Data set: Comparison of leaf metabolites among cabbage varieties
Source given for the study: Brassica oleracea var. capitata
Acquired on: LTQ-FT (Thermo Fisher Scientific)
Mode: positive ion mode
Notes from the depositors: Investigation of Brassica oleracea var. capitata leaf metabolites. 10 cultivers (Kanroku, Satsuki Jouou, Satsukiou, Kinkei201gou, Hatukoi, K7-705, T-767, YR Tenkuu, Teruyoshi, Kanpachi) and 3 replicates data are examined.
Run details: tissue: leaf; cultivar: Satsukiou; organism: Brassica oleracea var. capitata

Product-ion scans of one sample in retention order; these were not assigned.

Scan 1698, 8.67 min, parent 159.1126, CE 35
150.075,80
142.052,254
141.043,999
131.109,99
118.073,43
117.016,85
113.074,51
97.022,73

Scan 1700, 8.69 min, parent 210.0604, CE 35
192.903,999
175.056,57

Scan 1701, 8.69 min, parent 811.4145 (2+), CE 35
1222.634,54
1165.522,155
1164.520,91
1066.435,63
1065.469,42
793.680,117
788.400,236
737.661,228
736.774,999
727.792,60
722.938,171
681.009,122
680.202,458
666.347,125

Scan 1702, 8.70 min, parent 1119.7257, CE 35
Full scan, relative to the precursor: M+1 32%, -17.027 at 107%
1086.957,999

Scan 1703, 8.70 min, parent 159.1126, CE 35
150.092,92
142.122,319
141.054,999
131.009,107
117.961,67
117.001,152
115.098,57
97.078,89

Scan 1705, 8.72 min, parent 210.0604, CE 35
192.917,999
174.955,60

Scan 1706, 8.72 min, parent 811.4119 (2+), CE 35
1221.606,70
1165.577,113
1164.546,170
1066.487,56
1065.458,63
793.250,86
788.980,52
788.141,176
737.393,166
736.563,999
722.688,120
680.958,90
680.116,481
666.085,134

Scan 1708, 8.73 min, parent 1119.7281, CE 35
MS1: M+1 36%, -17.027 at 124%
1091.838,539
1061.776,999

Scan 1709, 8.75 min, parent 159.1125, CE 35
149.966,98
142.188,257
141.079,999
131.065,92
118.146,47
97.077,98

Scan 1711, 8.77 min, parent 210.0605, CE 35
192.928,999
175.059,58

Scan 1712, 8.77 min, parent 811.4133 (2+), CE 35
1221.591,74
1165.536,166
1164.566,184
1065.444,84
793.109,109
788.548,222
787.818,145
736.985,999
736.338,628
727.796,69
722.662,198
681.005,118
680.107,622
666.120,197

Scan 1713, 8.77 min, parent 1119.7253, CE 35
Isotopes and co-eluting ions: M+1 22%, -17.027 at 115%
1091.429,393
910.224,952
668.300,999

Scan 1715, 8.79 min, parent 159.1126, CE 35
150.019,80
142.072,269
141.069,999
131.109,89
118.073,91
115.060,50
114.131,42
97.055,78

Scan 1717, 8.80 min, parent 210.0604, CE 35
192.894,999
175.072,52

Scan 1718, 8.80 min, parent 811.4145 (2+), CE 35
1222.600,55
1165.581,149
1164.641,158
1065.507,60
793.942,74
793.169,63
789.043,67
788.186,175
737.407,275
736.717,999
722.820,130
680.979,124
680.185,532
666.524,94

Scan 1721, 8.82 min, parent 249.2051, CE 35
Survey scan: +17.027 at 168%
231.147,158
193.136,42
174.983,101
173.058,999
117.111,131
115.126,329
100.992,88
86.076,44

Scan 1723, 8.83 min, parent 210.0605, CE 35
192.908,999
174.977,56

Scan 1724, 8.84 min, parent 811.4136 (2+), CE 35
1222.509,78
1165.585,150
1164.473,126
1066.542,83
794.040,63
793.270,75
788.931,64
788.216,174
737.557,275
736.681,999
722.728,135
680.976,111
680.139,521
666.541,146

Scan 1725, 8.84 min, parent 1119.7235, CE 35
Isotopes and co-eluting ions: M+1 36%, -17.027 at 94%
1091.908,999

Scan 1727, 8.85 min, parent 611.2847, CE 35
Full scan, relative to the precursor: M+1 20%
579.251,71
578.217,343
450.266,161
449.203,999
448.207,419
437.187,106
436.324,78
399.348,154
398.319,990
397.324,504
369.219,105
368.254,70
366.266,126
195.137,134

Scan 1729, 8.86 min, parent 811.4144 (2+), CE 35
1221.660,89
1165.569,150
1164.574,256
1066.559,90
1065.508,132
793.379,139
788.094,270
737.017,999
736.346,852
723.012,102
722.400,111
680.932,157
680.058,716
666.520,139

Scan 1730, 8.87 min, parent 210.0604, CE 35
192.888,999
175.037,53

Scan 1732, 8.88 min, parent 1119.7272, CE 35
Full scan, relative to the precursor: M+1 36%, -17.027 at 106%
947.484,999
906.771,454
682.297,238
617.280,406
608.398,857

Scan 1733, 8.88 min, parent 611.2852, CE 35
579.282,79
578.252,332
450.214,181
449.178,962
448.213,460
437.178,127
436.189,68
399.263,135
398.280,999
397.292,477
369.235,105
366.215,113
365.258,66
195.116,138

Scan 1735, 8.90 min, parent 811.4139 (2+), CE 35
1222.613,47
1221.616,56
1165.584,106
1164.547,136
1065.476,78
793.153,54
788.106,161
737.500,122
736.624,999
723.149,73
722.391,58
680.569,231
679.910,236
666.041,95

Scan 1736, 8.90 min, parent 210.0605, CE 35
193.012,999
175.007,55

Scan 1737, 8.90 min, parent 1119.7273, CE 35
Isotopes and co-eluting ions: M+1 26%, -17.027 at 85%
1101.335,999

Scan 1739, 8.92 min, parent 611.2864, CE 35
579.312,69
578.282,304
450.307,220
449.243,999
448.255,426
437.208,131
436.213,76
399.364,173
398.262,971
397.254,457
369.265,85
366.294,132
196.144,73
195.128,156

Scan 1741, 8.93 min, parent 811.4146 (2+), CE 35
1221.616,58
1165.527,101
1164.473,130
1065.529,83
801.928,72
793.994,50
793.259,73
788.118,141
737.477,141
736.666,999
722.708,123
680.474,311
679.820,205
666.073,136

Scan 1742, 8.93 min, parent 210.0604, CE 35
192.979,999
175.009,55
